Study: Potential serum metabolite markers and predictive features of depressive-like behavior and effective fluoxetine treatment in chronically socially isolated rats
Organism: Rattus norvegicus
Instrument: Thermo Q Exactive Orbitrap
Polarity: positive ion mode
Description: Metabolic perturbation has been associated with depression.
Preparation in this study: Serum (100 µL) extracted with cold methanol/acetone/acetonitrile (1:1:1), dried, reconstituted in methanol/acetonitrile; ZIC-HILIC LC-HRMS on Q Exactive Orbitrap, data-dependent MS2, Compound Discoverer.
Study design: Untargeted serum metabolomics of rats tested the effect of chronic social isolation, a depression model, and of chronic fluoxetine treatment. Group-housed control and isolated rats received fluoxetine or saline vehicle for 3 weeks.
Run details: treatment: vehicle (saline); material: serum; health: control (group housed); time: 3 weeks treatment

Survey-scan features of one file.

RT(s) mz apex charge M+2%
401 152.1068 8.2e4 - -
401 370.9998 7.9e4 - -
401 178.0414 7.1e4 - -
401 169.0224 7.1e4 - -
401 165.0097 6.8e4 - -
401 167.1177 6.6e4 - -
401 115.0493 6.3e4 - -
401 159.0800 6.0e4 - -
401 489.8149 5.9e4 - -
401 141.0655 5.8e4 - -
401 435.2046 5.5e4 - -
401 91.9500 5.0e4 - -
401 137.9981 4.8e4 - -
401 157.0052 4.7e4 - -
401 107.0602 4.4e4 - -
401 60.2676 3.9e4 - -
404 457.1838 1.3e6 1 30
404 219.1741 7.6e5 - -
404 184.0635 6.4e5 - -
404 218.1132 5.9e5 - -
404 216.1591 5.1e5 - -
404 201.0868 3.8e5 - -
404 159.0762 3.0e5 - -
404 423.1343 2.8e5 - -
404 158.1173 2.6e5 - -
404 130.0497 1.4e5 - -
404 141.0277 8.2e4 - -
404 158.0962 5.0e4 - -
404 181.1334 4.9e4 - -
407 60.0446 1.7e6 - -
407 286.2005 5.0e5 - -
407 271.0917 8.6e4 - -
411 776.5567 9.0e5 - -
411 806.6034 2.7e5 1 -
411 274.2006 2.4e5 - -
411 808.6183 1.9e5 - -
411 115.0504 4.2e4 - -
414 750.5411 1.5e6 1 -
414 302.3045 1.4e6 - -
414 724.5262 1.0e6 1 -
414 748.5257 8.0e5 - -
414 780.5884 7.6e5 1 -
414 118.0860 6.1e5 - -
414 300.1984 5.3e5 - -
414 778.5720 4.6e5 1 -
414 160.0966 1.5e5 - -
414 83.0505 1.3e5 - -
414 322.0913 6.5e4 - -
414 103.0693 5.1e4 - -
417 533.3244 1.7e6 - -
417 340.1018 1.4e6 - -
417 627.5333 1.4e6 1 12
417 84.0572 1.3e6 1 -
417 887.5615 6.1e5 1 -
417 262.1278 3.5e5 - -
417 298.1138 3.4e5 - -
417 286.1522 2.5e5 - -
417 516.2978 2.4e5 - -
417 195.0532 2.3e5 - -
417 272.1849 1.6e5 - -
417 579.1722 1.5e5 - -
417 164.0703 1.4e5 - -
417 218.0365 9.4e4 - -
417 216.1227 7.1e4 - -
417 197.0499 6.2e4 - -
421 768.5518 1.4e6 1 -
421 876.5573 1.3e6 1 20
421 127.0121 1.0e6 - -
421 740.5205 8.8e5 1 -
421 242.0701 5.1e5 - -
421 599.5022 5.1e5 1 -
421 766.5359 3.8e5 1 -
421 83.0518 2.5e5 - -
421 859.5298 2.1e5 1 -
421 351.0159 1.7e5 - -
421 792.5514 1.6e5 - -
421 890.5720 9.9e4 1 -
421 76.0393 6.2e4 - -
421 581.1702 5.6e4 - -
421 124.0999 2.9e4 - -
424 179.0618 7.5e5 1 44
424 225.0673 6.4e5 - -
424 754.5684 3.1e5 - -
424 782.6017 1.9e5 1 -
424 189.0462 1.4e5 - -
424 863.5601 1.3e5 1 -
424 165.0463 9.3e4 - -
424 810.6315 7.0e4 - -
427 744.5521 1.5e6 1 15
427 716.5210 1.5e6 1 27
427 852.5576 9.6e5 1 20
427 301.1386 6.1e5 - -
427 575.5021 5.3e5 1 14
427 885.5468 5.2e5 1 -
427 880.5887 4.6e5 1 19
427 442.3517 4.4e5 1 -
427 796.5826 3.5e5 1 -
427 603.5336 3.0e5 1 -
427 835.5307 2.6e5 1 -
427 341.1052 2.6e5 - -
427 292.1648 2.5e5 - -
427 857.5145 2.4e5 1 -
427 625.5170 1.8e5 1 -
427 248.1235 1.7e5 - -
427 730.5713 1.5e5 1 -
427 794.5666 1.5e5 1 -
427 702.5403 1.3e5 - -
427 109.5214 1.3e5 - -
427 756.5844 7.6e4 - -
427 83.0446 5.4e4 - -
431 294.1692 1.0e6 - -
431 174.1486 6.5e5 - -
431 444.3674 6.4e5 - -
431 275.1746 5.3e5 - -
431 160.1330 4.2e5 - -
431 764.5201 4.0e5 1 -
431 258.1693 3.1e5 - -
431 440.3360 2.6e5 - -
431 414.3205 1.9e5 - -
431 108.0573 1.5e5 - -
431 87.0914 1.1e5 - -
431 231.0970 1.0e5 - -
431 758.6030 1.0e5 - -
431 85.0271 8.6e4 - -
431 325.1750 6.0e4 - -
431 237.1592 4.7e4 - -
431 122.0598 3.5e4 - -
434 179.0812 7.2e5 - -
434 143.1258 6.4e5 - -
434 161.0707 6.2e5 - -
434 416.3362 4.9e5 - -
434 129.1020 3.1e5 - -
434 386.2891 2.7e5 - -
434 354.2267 2.0e5 - -
434 83.0677 1.7e5 - -
434 146.1173 1.4e5 - -
434 518.3166 7.1e4 - -
434 274.1642 4.7e4 - -
437 202.1434 4.2e5 - -
437 384.2736 2.6e5 - -
437 366.3357 2.0e5 1 -
437 192.0685 1.3e5 - -
437 294.0997 1.1e5 - -
437 330.2265 1.1e5 - -
437 205.0169 8.0e4 - -
437 132.5310 4.9e4 - -
440 174.1235 1.1e6 - -
440 280.1537 1.1e6 - -
440 99.0803 4.6e5 - -
440 388.3049 4.4e5 - -
440 342.3358 3.8e5 1 -
440 318.1242 2.9e5 - -
440 771.5701 2.1e5 1 -
440 218.0843 2.1e5 - -
440 261.1227 1.5e5 - -
440 299.1382 1.4e5 - -
440 228.1954 1.2e5 - -
440 172.1329 8.0e4 - -
440 61.0409 6.8e4 - -
444 364.1381 9.5e5 1 -
444 116.0704 5.9e5 1 -
444 174.1122 5.5e5 - -
444 88.0756 4.4e5 - -
444 186.1485 3.7e5 - -
444 358.2578 2.9e5 - -
444 328.2109 2.5e5 - -
444 346.2580 2.2e5 - -
444 171.1489 2.0e5 - -
444 124.0755 1.2e5 - -
444 146.0598 1.1e5 - -
444 138.0911 1.0e5 - -
444 112.0755 8.9e4 - -
444 170.0810 8.9e4 - -
444 168.1380 8.8e4 - -
444 368.4242 8.7e4 - -
444 151.0963 8.6e4 - -
444 80.0495 7.9e4 - -
444 213.9825 7.9e4 - -
444 135.0914 7.4e4 - -
444 169.9770 6.3e4 - -
444 167.1177 5.4e4 - -
444 202.0894 4.8e4 - -
444 338.3410 4.4e4 - -
444 371.3706 4.2e4 - -
444 172.9560 4.1e4 - -
444 107.0603 3.4e4 - -
444 184.0602 3.4e4 - -
444 152.1069 3.4e4 - -
444 71.0127 3.2e4 - -
447 84.0806 1.3e6 1 -
447 110.0198 1.1e6 - -
447 102.0660 9.1e5 - -
447 166.0529 7.6e5 - -
447 316.2110 7.3e5 - -
447 224.0947 6.6e5 - -
447 360.2735 3.8e5 - -
447 832.5098 3.4e5 1 22
447 85.0279 2.8e5 - -
447 178.1434 2.7e5 - -
447 256.1091 2.4e5 1 -
447 83.0684 1.8e5 - -
447 170.1173 1.5e5 - -
447 83.0806 1.2e5 - -
447 131.5333 1.1e5 - -
447 126.0218 9.8e4 - -
447 154.0860 8.2e4 - -
447 171.1377 6.6e4 - -
447 100.1117 6.5e4 - -
447 288.1798 6.4e4 - -
447 212.1489 5.2e4 - -
447 251.1845 4.4e4 - -
447 137.9872 4.4e4 - -
447 105.0446 3.9e4 - -
447 294.2270 3.7e4 - -
447 128.9505 3.4e4 - -
447 124.0868 3.3e4 - -
447 101.0725 3.1e4 - -
450 84.0572 1.3e6 - -
450 812.5416 8.8e5 1 13
450 162.1121 7.4e5 - -
450 118.1224 6.2e5 - -
450 233.1517 5.8e5 - -
450 431.0962 5.5e5 - -
450 130.1588 5.1e5 1 -
450 144.1016 4.3e5 - -
450 156.0652 2.7e5 - -
450 181.9880 1.9e5 - -
450 134.1172 1.8e5 - -
450 141.1132 1.7e5 - -
450 195.1225 1.7e5 - -
450 139.9876 1.7e5 - -
450 284.3304 1.6e5 - -
450 194.1172 1.5e5 - -
450 153.1019 1.4e5 - -
450 420.0404 1.3e5 - -
450 184.9852 1.3e5 - -
450 540.3295 1.3e5 2 -
450 124.0392 1.2e5 - -
450 112.0503 1.2e5 - -
450 125.0707 1.1e5 - -
450 71.0486 1.1e5 - -
450 256.2992 1.1e5 - -
450 258.1340 9.4e4 - -
450 180.9894 8.3e4 - -
450 254.1367 7.6e4 - -
450 223.9878 6.7e4 - -
450 153.0656 6.2e4 - -
450 140.0105 6.1e4 - -
450 61.0414 5.8e4 - -
450 201.9907 5.7e4 - -
450 168.1228 5.0e4 - -
450 145.0493 4.9e4 - -
450 75.0997 4.8e4 - -
450 391.2832 4.7e4 - -
450 109.0759 4.4e4 - -
450 369.3515 4.4e4 - -
450 328.3202 4.3e4 - -
450 93.0446 3.1e4 - -
453 476.2760 1.2e6 1 -
453 335.0210 1.1e6 1 -
453 414.9777 1.1e6 1 -
453 459.2496 1.0e6 1 -
453 99.0915 3.1e5 - -
453 255.0646 3.0e5 - -
453 432.0044 3.0e5 - -
453 270.1328 2.7e5 - -
453 441.2388 2.6e5 - -
453 114.0912 2.5e5 - -
453 287.2360 1.4e5 - -
453 496.3022 7.9e4 - -
453 83.0453 7.6e4 - -
453 210.1122 7.5e4 - -
453 169.0969 7.5e4 - -
453 481.2322 7.4e4 - -
453 220.0997 7.0e4 - -
453 137.9982 6.4e4 - -
453 226.1070 6.3e4 - -
453 130.0609 5.4e4 - -
453 230.2472 4.9e4 - -
453 788.5402 4.8e4 - -
453 239.1485 4.1e4 - -
453 263.2366 3.5e4 - -
453 371.3146 3.0e4 - -
457 258.1078 1.7e6 - -
457 319.1645 1.4e6 - -
457 332.2432 3.4e5 - -
457 184.1330 1.8e5 - -
457 354.2267 1.4e5 - -
457 190.1435 1.4e5 - -
457 371.1441 6.3e4 - -
457 98.9840 6.2e4 - -
460 74.0963 1.0e6 - -
460 435.2496 4.1e5 1 -
460 452.2762 3.9e5 - -
460 200.1279 3.3e5 - -
460 417.2391 2.2e5 1 -
460 302.1952 2.2e5 - -
460 158.1538 1.7e5 - -
460 111.0551 6.4e4 - -
460 223.1065 6.0e4 - -
460 428.2763 5.4e4 - -
460 258.1694 5.2e4 - -
460 113.0707 5.1e4 - -
460 177.0868 3.9e4 - -
463 204.0864 1.6e6 - -
463 222.0969 1.1e6 - -
463 186.0758 7.6e5 - -
463 123.0551 6.8e5 - -
463 138.0548 5.6e5 - -
463 128.0704 5.3e5 - -
463 144.0653 4.8e5 - -
463 156.1017 3.9e5 - -
463 311.1594 3.7e5 - -
463 259.9298 1.8e5 - -
463 330.2268 1.8e5 - -
463 264.1259 1.8e5 - -
463 168.0652 1.6e5 - -
463 257.9317 1.6e5 - -
463 393.2390 1.5e5 - -
463 94.0651 1.4e5 - -
463 122.0268 1.4e5 - -
463 152.0703 7.1e4 - -
463 142.0860 6.6e4 - -
463 218.9033 6.3e4 - -
463 181.0970 4.7e4 - -
467 256.1173 4.5e5 - -
467 73.0760 4.0e5 - -
467 201.0867 9.4e4 - -
470 367.1489 1.5e6 1 -
470 181.1081 1.1e6 - -
470 166.0860 1.0e6 - -
470 110.0199 9.3e5 - -
470 120.0806 8.6e5 - -
470 130.0861 5.8e5 - -
470 281.1851 4.9e5 - -
470 361.2727 4.5e5 - -
470 130.1225 4.0e5 - -
470 188.1277 3.5e5 - -
470 141.1020 2.9e5 - -
470 72.0807 2.9e5 - -
470 123.0853 2.9e5 - -
470 85.0759 2.5e5 - -
470 127.0863 2.0e5 - -
470 158.1173 1.8e5 - -
470 562.3423 1.4e5 2 -
470 119.0895 7.8e4 - -
470 60.0558 6.9e4 - -
470 123.0803 4.1e4 - -
473 144.9819 1.6e6 - -
473 182.9848 1.3e6 1 -
473 304.2109 1.1e6 - -
473 371.3255 9.8e5 - -
473 283.1102 8.9e5 - -
473 143.1177 7.6e5 - -
473 263.0952 6.2e5 - -
473 146.9801 6.2e5 - -
473 102.1276 4.2e5 - -
473 154.9899 3.5e5 - -
473 83.0673 2.3e5 - -
473 230.1377 1.7e5 - -
473 130.5332 1.2e5 - -
473 89.5065 1.1e5 - -
473 110.5216 1.0e5 - -
473 584.8564 9.4e4 - -
473 109.0222 8.0e4 - -
473 125.1071 6.5e4 - -
473 106.0524 6.4e4 - -
473 122.0599 3.9e4 - -
477 526.2919 1.7e6 - -
477 528.3078 1.0e6 - -
477 219.1361 9.9e5 - -
477 144.1017 8.0e5 - -
477 530.3237 7.1e5 - -
477 159.0649 6.1e5 - -
477 339.2882 2.7e5 - -
477 337.2728 2.4e5 - -
477 126.0547 2.3e5 - -
477 100.1113 1.5e5 - -
477 211.1442 1.4e5 - -
477 97.0759 6.6e4 - -
477 183.0097 6.4e4 - -
477 92.1101 6.1e4 - -
477 132.5310 5.4e4 - -
480 84.0572 1.5e6 - -
480 583.3229 1.4e6 1 -
480 341.3040 1.2e6 1 -
480 343.2947 1.1e6 1 -
480 102.0660 9.0e5 - -
480 211.1185 7.7e5 - -
480 638.3287 7.6e5 1 -
480 506.3233 6.4e5 - -
480 603.2917 6.1e5 - -
480 618.3599 5.9e5 - -
480 621.3016 5.8e5 - -
480 267.1697 5.2e5 - -
480 496.3387 4.8e5 - -
480 101.0708 4.3e5 - -
480 508.3389 4.1e5 - -
480 162.0547 3.1e5 - -
480 218.1179 2.4e5 - -
